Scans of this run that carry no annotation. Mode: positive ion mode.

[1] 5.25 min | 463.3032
140.1389 15
171.0637 9
172.1908 11
215.0795 10
241.1764 12
245.0988 9
305.1679 25
327.1324 14
342.9562 12
369.3176 13
382.1246 8
400.2350 14
403.2198 13
405.4155 17
444.6915 11
445.3860 88
446.2289 100
455.4555 16

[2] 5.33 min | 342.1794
124.0469 9
135.1008 11
172.1191 11
173.0649 10
194.1397 32
226.9909 9
250.1227 18
279.1136 12
282.0849 54
297.1522 91
306.2595 8
310.1869 10
313.0432 8
324.2724 100
325.2040 30
327.0163 17
333.6738 32
335.3922 10

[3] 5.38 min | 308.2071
99.0596 7
101.1378 11
163.1112 2
243.1864 3
251.2415 4
262.2179 4
263.2242 13
273.2237 4
290.1713 30
291.2998 100

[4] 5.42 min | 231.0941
119.0431 4
129.9560 3
141.1523 6
149.0793 17
173.0824 4
175.0624 60
179.1710 9
184.0012 4
187.0537 4
189.0620 31
195.0926 10
196.2075 8
199.0885 13
203.1641 46
213.1642 100
214.1645 39

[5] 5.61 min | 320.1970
99.0748 22
113.0915 10
115.0699 18
139.0614 7
143.1347 9
185.2054 8
195.1138 36
227.2393 11
236.1869 8
237.1921 18
238.2774 7
246.0951 18
253.0690 8
274.9039 8
285.2055 10
288.1401 9
302.2808 100
303.2048 94

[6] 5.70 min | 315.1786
123.0236 12
137.0407 33
139.0975 7
167.0760 17
181.0903 8
183.1119 22
195.1335 31
197.0357 11
212.2581 11
213.1998 11
241.1523 30
255.0829 100
255.9604 8
259.1206 20
270.2123 9
279.2148 7
283.2193 14
297.2274 42

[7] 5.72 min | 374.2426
139.0116 11
165.1834 15
169.1628 10
232.0763 10
253.2366 21
263.9346 9
291.3387 48
292.2971 23
293.2985 21
311.2599 100
314.2950 14
318.3314 16
329.1850 56
331.1692 11
339.2431 28
344.3557 11
356.2925 75
357.3630 82

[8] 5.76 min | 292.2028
113.0338 7
125.1207 11
196.1225 9
209.1353 82
210.2356 13
218.1603 14
232.1378 9
234.1900 9
235.2758 9
247.2036 13
248.3128 7
249.1807 10
257.0927 7
261.0337 11
262.1924 36
264.2326 9
274.2760 100
275.1478 40

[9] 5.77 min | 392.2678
149.0234 4
150.0274 2
289.2030 14
290.2060 7
292.2025 100
307.2133 32
308.2169 21
334.2141 2
373.2607 8
374.2648 8

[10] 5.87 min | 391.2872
113.1115 13
148.9576 52
167.0788 11
261.0731 4
279.1917 35
289.3501 32
307.2415 14
308.1881 2
331.1645 3
346.2707 3
359.3068 2
373.3319 100
374.4117 9

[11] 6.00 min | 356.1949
129.0284 1
147.8553 1
211.1171 2
243.0596 2
258.0050 1
272.0953 4
286.0119 3
356.1931 100

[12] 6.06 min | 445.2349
195.1991 4
197.0848 4
255.1219 6
269.2002 7
311.2549 4
329.2727 14
333.2402 5
341.1151 7
357.2985 6
359.1010 5
369.2639 8
371.2389 7
385.3077 3
387.1839 7
401.2417 3
413.3488 4
427.2017 20
429.1712 100

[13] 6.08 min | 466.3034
378.3235 2
393.4274 5
403.4871 2
406.3229 3
408.3712 9
419.3854 7
421.2531 16
448.3333 26
449.2050 100
450.9217 2

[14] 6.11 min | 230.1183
143.0596 4
157.1685 7
170.1892 8
172.9300 6
175.1046 11
177.2103 7
184.2072 8
185.1315 5
186.0064 4
188.1057 9
193.2191 4
195.1871 57
198.2272 5
202.1575 13
212.2541 30
213.1268 100
226.0861 4
228.0987 8

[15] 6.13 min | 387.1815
97.0146 4
105.0191 100
119.0650 7
127.0329 10
137.0063 3
145.0061 5
197.1710 3
233.0495 10
245.1108 3
263.1977 13
265.1278 12
271.2543 3
281.1178 42
313.2950 3
327.1984 3
369.2571 8
370.2925 2

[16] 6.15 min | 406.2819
99.0083 12
276.2509 19
285.3092 7
304.1716 100
305.3094 15
307.3442 8
308.9835 7
322.3011 13
343.2639 13
347.4134 8
348.3012 10
361.2796 47
362.3206 16
370.3164 10
374.4131 9
388.2969 93
389.3355 23
398.0407 8

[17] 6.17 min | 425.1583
117.0421 3
175.0545 3
233.0778 3
235.1120 2
237.1371 3
293.2032 4
323.2483 3
351.2875 3
365.2231 9
367.2900 3
379.3057 9
380.2906 13
381.2107 2
389.3817 3
390.2945 18
407.4373 12
408.3062 100
417.1704 3

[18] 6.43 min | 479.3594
292.2774 20
329.3475 4
333.3362 3
348.3105 3
373.0502 4
378.3556 3
388.3246 4
392.2773 100
403.3071 3
416.4783 3
419.2903 4
421.4490 15
434.3492 19
435.1314 3
443.3427 9
444.3792 11
461.4321 11
462.3710 95

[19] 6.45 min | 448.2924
121.1055 11
283.1101 72
289.2624 17
290.1906 19
333.2043 14
364.0261 16
377.3296 10
385.3594 28
387.3395 13
389.4485 20
390.3624 39
397.4138 12
402.4291 23
403.3203 100
430.3655 28
431.2831 34
432.2319 13
440.2203 28

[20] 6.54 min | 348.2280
97.0138 8
121.1589 7
139.1370 7
153.0858 9
211.1856 9
215.1628 9
228.2792 11
261.1842 11
262.2136 10
264.2127 28
265.2889 12
285.1872 11
288.0441 30
290.2317 8
313.2047 15
330.2851 100
331.3452 38
348.2262 50

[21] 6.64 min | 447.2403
93.9950 5
100.9019 7
153.8327 6
181.0240 100
209.9575 5
242.3018 6
252.1807 5
286.0298 5
289.1049 86
325.9089 7
357.6951 6
402.2383 61
447.2426 6

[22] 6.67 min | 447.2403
141.1545 18
181.0522 22
286.9845 13
289.0653 100
307.1702 12
327.2139 11
331.2555 7
360.4396 16
371.3012 10
387.1857 25
388.4398 11
389.3632 8
401.0718 8
402.2888 78
415.2849 10
429.4042 32
430.3547 16
431.0983 44

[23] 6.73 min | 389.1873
105.0698 100
106.0732 59
107.0766 12
288.1967 3
304.2010 4
315.1814 8
333.1927 58

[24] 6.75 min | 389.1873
105.0001 88
106.0050 49
107.1168 15
118.9599 7
126.9280 9
129.0116 5
235.1845 8
264.1861 11
265.1024 19
266.0731 6
282.0787 24
283.1256 26
288.2976 8
326.0274 9
329.1919 11
333.1829 100
371.2490 35
372.3195 16

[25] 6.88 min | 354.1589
103.0850 59
123.0321 9
175.1358 77
191.1077 10
220.1820 26
232.1651 11
251.2445 27
252.1918 24
265.0922 15
276.2656 11
280.2566 11
291.2993 14
294.2599 16
308.2950 10
309.3666 17
312.9760 10
336.3882 100
337.3281 70

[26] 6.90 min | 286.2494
123.9723 5
155.1272 8
168.1819 12
197.1725 4
212.2707 11
223.2093 7
228.0511 6
230.1403 6
240.2083 16
241.0959 5
243.1886 5
244.1074 20
245.0411 7
250.2981 9
258.2907 6
268.1852 67
269.2621 100
270.1372 10

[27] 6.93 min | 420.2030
97.0708 3
290.2500 2
313.0849 5
318.1973 8
330.3646 2
343.0811 4
357.0698 2
360.2000 3
364.2222 6
374.2694 5
375.2855 42
384.3701 3
388.3772 3
392.3392 3
402.3523 17
403.2548 100

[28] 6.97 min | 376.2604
113.1106 3
151.1243 3
209.1653 8
210.2390 3
270.2644 4
275.1566 5
292.2626 9
293.1804 100
294.1309 5
295.1875 8
302.2027 51
313.2632 12
320.1592 15
334.3288 5
341.2804 3
357.6646 8
358.3132 77
359.3863 21

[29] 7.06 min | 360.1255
127.8432 1
168.0056 1
192.1280 1
263.3232 1
276.0657 3
277.0511 3
300.8369 1
302.1855 1
303.1901 7
304.1922 1
318.2173 2
342.1128 1
342.2173 12
360.1243 100

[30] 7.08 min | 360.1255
136.9115 7
153.0111 3
161.1592 2
187.1976 3
194.1853 4
217.1322 7
246.0710 4
247.0626 3
279.3509 3
297.3145 6
303.3661 23
304.2703 10
325.1958 7
328.2049 10
332.1866 5
341.2098 6
342.3136 100
343.3028 42

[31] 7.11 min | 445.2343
136.8825 2
211.1404 3
225.0367 2
237.1300 5
297.3125 4
329.3557 5
341.1355 11
371.3525 2
381.1432 3
385.3505 8
386.4347 2
387.3000 7
400.3604 17
409.4451 7
426.4882 3
427.4418 15
428.2962 13
429.1823 100

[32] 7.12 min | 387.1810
97.0290 4
105.0419 100
108.9650 2
118.9654 7
126.9355 17
136.9580 2
144.9452 4
203.0463 2
233.0600 6
245.0427 4
263.0445 16
265.0767 10
281.0740 51
369.2170 4

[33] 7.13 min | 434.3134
283.0487 4
292.2346 8
350.1366 2
370.2662 3
371.1974 6
374.2316 3
376.2661 48
387.2739 6
388.1838 61
389.1792 100
392.3423 9
416.2343 9
417.3474 4
425.3276 4

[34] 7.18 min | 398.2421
223.0215 3
245.1837 4
265.1325 4
282.1474 5
297.2831 4
322.0817 2
324.2682 3
335.2563 3
340.0062 4
344.1051 3
352.2998 9
354.2650 4
360.1655 3
362.2607 3
366.2682 4
368.3570 2
380.2410 100
381.2463 26

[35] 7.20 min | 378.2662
209.1141 6
210.0986 7
293.2043 39
294.2112 100
295.2104 21
302.2445 10
303.2061 44
304.2845 12
359.3094 65
360.3139 21

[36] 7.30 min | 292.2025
152.0475 4
169.2197 4
192.1955 4
207.1097 4
208.1314 5
209.1731 100
210.1736 25
217.0975 4
219.2343 4
232.1952 4
233.2949 3
250.1465 4
260.1061 4
261.2129 3
263.1881 3
273.2489 8
274.2168 27
275.2505 37

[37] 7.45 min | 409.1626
211.2284 15
238.1579 15
253.2235 33
276.2044 14
302.9825 14
309.2590 31
314.3694 24
325.2733 26
336.3465 20
337.3504 27
347.1723 21
364.3651 30
366.3501 14
375.3081 21
378.3015 36
391.3564 43
392.3310 84
393.3490 100

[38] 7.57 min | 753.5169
180.9997 2
220.0277 3
243.9566 2
255.9137 3
265.3313 3
274.1435 2
376.2604 64
377.2633 100
378.2659 61
416.6934 2
428.7518 3

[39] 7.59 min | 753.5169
376.3463 60
377.3470 100
378.3441 64

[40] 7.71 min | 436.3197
204.1621 2
277.1465 2
325.0757 2
373.4181 2
376.3176 26
377.3486 100
378.3896 21
391.4146 10
392.3766 3
400.6645 2
418.3765 9
419.2530 4

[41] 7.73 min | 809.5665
415.9327 66
434.2536 100
437.4251 17
578.5341 32
593.0452 21
613.9506 18
622.1573 18
644.6025 16
663.2310 55
711.5682 19
714.5461 25
723.8810 37
734.3726 26
738.6107 15
767.6326 15
779.1558 32
791.7368 23
792.6934 27

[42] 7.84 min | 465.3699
250.1407 16
257.1212 5
311.3243 4
325.1765 3
375.4062 3
376.3432 43
377.3265 55
378.2734 100
388.2470 4
389.4678 7
402.2994 28
405.1583 6
406.1949 6
408.3973 4
420.4011 20
421.1290 6
447.2898 30
448.3651 16

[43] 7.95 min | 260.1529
114.1387 11
144.1674 9
175.1526 23
199.1956 15
202.1121 12
204.1596 28
212.1041 9
215.2755 36
217.1902 24
218.2545 59
225.1098 23
226.1308 16
228.1913 11
229.2330 16
232.2432 30
242.2989 37
243.3045 100
245.2219 27

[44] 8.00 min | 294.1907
125.9919 3
191.0731 3
209.0969 100
210.0861 81
211.1271 16
219.0777 8
221.2130 4
252.2220 2
275.1865 39
276.2022 21

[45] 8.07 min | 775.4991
398.2420 58
399.2455 100
400.2482 58

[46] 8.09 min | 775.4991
398.2576 63
399.2755 100
400.2747 60

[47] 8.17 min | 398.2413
97.1132 5
122.0633 6
171.2224 7
239.2343 14
276.9175 8
282.3462 6
308.2606 7
309.3554 6
314.0872 8
324.3764 5
326.3619 17
338.2786 27
344.2845 12
345.2695 13
346.6524 7
352.9405 19
380.3252 100
381.2735 54

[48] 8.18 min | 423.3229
377.2638 20
378.2660 100
423.3228 8

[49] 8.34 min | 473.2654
195.1019 13
261.2179 13
270.3180 22
283.3366 22
314.2411 16
342.3003 35
369.2699 16
410.4999 19
413.4883 24
415.3560 25
417.3825 33
428.3034 24
429.7448 24
431.0112 14
437.4618 22
443.1341 12
455.4163 82
456.3733 100

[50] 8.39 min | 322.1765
151.0534 4
154.0753 3
182.0295 3
210.2486 2
228.1725 4
246.2141 4
249.2316 5
259.1908 3
263.0879 5
263.9992 8
266.1688 100
276.3182 4
277.2394 12
280.1045 4
294.2432 2
303.2889 3
304.2618 28
305.2971 15

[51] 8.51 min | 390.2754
140.1501 9
292.3518 13
293.3507 16
294.1103 6
302.3646 12
306.2587 27
307.2617 57
308.2260 9
316.3279 8
318.3542 10
330.1391 13
332.3207 12
345.2604 13
354.4299 7
358.1502 9
372.3399 100
373.3927 37
381.1974 7

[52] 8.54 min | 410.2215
178.1812 6
205.2305 5
243.1102 6
269.1462 5
308.1651 7
309.2158 39
325.1374 13
327.2400 40
328.2041 21
334.8635 5
336.2037 28
337.2284 15
350.3763 18
378.3685 10
391.3108 20
392.3164 100
393.3022 57
395.2881 6

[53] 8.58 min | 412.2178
223.0992 8
306.9917 7
310.2670 6
311.2305 12
327.1855 7
328.1762 12
329.1612 23
338.2608 18
349.2634 16
351.2502 17
352.1793 6
354.3258 7
366.1596 9
367.3453 16
377.1675 13
393.3734 27
394.3359 100
395.2789 50

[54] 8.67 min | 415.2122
91.0723 3
119.0309 100
127.0564 4
133.0764 7
151.1145 3
247.2416 6
259.2151 2
277.1389 8
279.2125 10
295.1729 23
299.3033 9
315.3310 3
352.4066 2
397.2595 13

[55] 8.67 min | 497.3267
107.9039 32
163.8703 33
296.8528 28
363.0814 32
407.8345 40
410.2223 100
441.2199 67
475.2385 31
476.4056 37

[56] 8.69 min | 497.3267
288.2036 12
297.2998 31
353.1779 17
377.3413 9
397.2395 10
399.4478 10
409.3575 14
410.3376 100
435.2705 13
437.3433 14
439.4253 16
440.0555 15
441.4528 23
452.5530 16
453.2004 12
479.3407 68
480.4353 57
490.4349 49

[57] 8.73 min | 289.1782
87.9324 11
106.0505 63
107.1053 10
123.0874 10
137.0262 7
149.0356 25
167.1696 6
173.0781 8
175.2163 5
177.0267 10
189.2387 6
207.1852 12
219.1823 7
233.1881 12
243.2369 27
247.2167 6
271.2382 100
272.2965 11

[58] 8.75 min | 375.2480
208.1555 2
209.2059 14
255.1906 2
270.3170 10
273.1491 2
292.1301 6
293.1638 100
302.2707 29
303.0758 3
315.2813 3
318.2805 2
331.3793 2
339.4051 2
347.2851 2
357.3633 33
358.2441 86

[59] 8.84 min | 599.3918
166.1701 6
181.0161 5
184.2298 8
216.0943 30
222.0987 7
298.3019 92
302.3613 11
383.2537 37
385.2595 100
410.3658 33
411.3740 6
416.2773 51
453.6936 9
465.2758 5
467.4072 58
555.3314 5
581.6132 14
582.4852 10

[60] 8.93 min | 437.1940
128.9535 4
140.1071 4
210.1857 49
227.2121 20
274.9255 3
276.9293 2
277.9435 2
287.7267 2
335.9072 2
379.2442 4
392.2825 17
437.1934 100

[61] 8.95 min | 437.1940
123.0101 3
140.1847 3
165.1373 3
179.2235 3
210.2102 24
227.2196 9
228.2863 11
333.1700 4
336.4144 3
349.2396 4
377.2934 4
379.2909 100
392.3731 31
401.4884 4
402.4596 3
404.9481 6
419.3340 44
420.4583 16

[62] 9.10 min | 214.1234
59.0848 9
120.9226 2
130.0432 6
137.1706 3
140.1072 15
150.1324 3
151.1761 3
156.0924 8
157.9173 21
168.1671 3
186.1766 10
196.2094 100
197.2359 6

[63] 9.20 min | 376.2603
89.0866 6
149.0962 11
195.1580 20
209.0711 12
257.2222 18
271.2515 7
293.2416 83
294.3014 34
302.1925 27
303.3086 26
315.2463 12
321.3145 5
332.3439 13
341.3859 7
349.2531 9
358.2927 45
359.2599 100
360.2322 19

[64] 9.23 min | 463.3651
220.1675 4
343.0555 6
361.3148 8
376.3829 100
387.2897 3
391.3350 3
400.3764 3
401.4038 3
403.2393 16
404.1407 4
405.3792 10
406.1278 4
407.1643 44
418.2401 6
434.2733 5
444.0039 5
445.2823 27
446.2010 37

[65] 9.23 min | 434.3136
113.8845 9
122.0541 8
146.0641 9
210.1857 93
227.2124 57
229.9967 8
242.0162 10
249.1612 16
279.7377 8
332.1402 10
333.1345 11
350.2440 100
373.8595 10
376.2590 45
416.2910 99
434.3120 21

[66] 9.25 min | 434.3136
210.1622 10
211.0261 3
225.2027 24
227.2591 2
306.1221 2
323.0367 10
334.3032 3
337.3942 3
350.3514 3
362.4270 2
374.3437 5
376.3827 16
388.1783 4
389.2081 7
416.2781 100
417.3648 14
425.3872 8
426.1322 3

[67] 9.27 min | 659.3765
256.3109 14
324.0912 35
360.9871 15
515.1960 13
547.4941 20
559.4351 16
569.6810 18
589.3943 12
598.6841 18
599.4038 20
601.2960 23
614.9319 20
616.4587 100
621.6962 15
629.8282 36
633.1093 28
641.6967 26
642.7607 45

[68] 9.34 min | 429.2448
90.8655 3
96.9154 3
98.0682 4
98.9841 46
117.9940 5
149.0457 11
181.1212 7
184.8848 4
208.9532 24
328.0121 4
341.0172 34
359.0296 33
363.2500 4
371.9552 6
388.6663 5
412.2182 100
420.3732 5
422.2296 5

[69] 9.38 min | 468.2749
240.9533 11
311.2723 5
320.3739 4
326.2461 5
380.2393 4
391.3796 5
408.3490 7
409.4918 10
410.4061 53
411.2811 5
423.3596 10
424.2717 4
425.0652 5
430.4398 6
433.3669 11
445.9365 11
450.1714 59
451.4114 100

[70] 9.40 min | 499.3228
216.1667 18
301.7661 19
311.2378 22
327.3970 37
338.8877 21
342.9092 29
369.0673 19
379.2647 31
397.2708 16
414.2516 21
425.5127 17
439.2784 96
441.3899 44
454.4076 46
468.6729 22
481.1666 100
482.3763 80
491.4212 82

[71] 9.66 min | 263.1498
125.0994 4
132.0728 100
137.0557 5
141.1308 41
146.1553 6
149.1625 7
160.9381 6
164.9882 6
167.1322 5
175.1297 5
189.1253 9
203.2245 10
205.2237 10
207.1251 31
221.1377 11
227.2224 6
235.2735 10
245.1822 50

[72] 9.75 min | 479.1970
102.1043 3
392.3388 100
402.3190 17
419.3474 4
421.4641 4
423.3015 6
434.3882 13
447.4037 2
461.4836 5
462.3817 2

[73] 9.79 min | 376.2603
99.0418 6
209.1370 12
271.3105 9
291.3370 8
292.2528 8
293.1924 99
294.3185 8
301.3292 6
302.3322 26
303.3057 13
315.9823 12
317.2407 5
321.3694 4
331.4016 56
358.3228 100
359.2659 39
367.2520 5
367.8546 6

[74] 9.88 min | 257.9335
102.1097 10
141.1280 15
165.1973 10
217.7623 11
239.1783 10
240.0969 100
241.1003 30
257.9335 39

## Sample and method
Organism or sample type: Homo sapiens
Instrument: LTQ Orbitrap Velos
Study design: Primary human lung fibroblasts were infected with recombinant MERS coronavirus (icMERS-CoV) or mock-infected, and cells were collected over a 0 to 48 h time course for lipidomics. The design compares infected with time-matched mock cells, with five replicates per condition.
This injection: time: 12 h; method: lipidomics LC-MS/MS, positive mode, HSS T3, LTQ Orbitrap Velos; material: primary lung fibroblasts; treatment: icMERS-CoV infection
Title: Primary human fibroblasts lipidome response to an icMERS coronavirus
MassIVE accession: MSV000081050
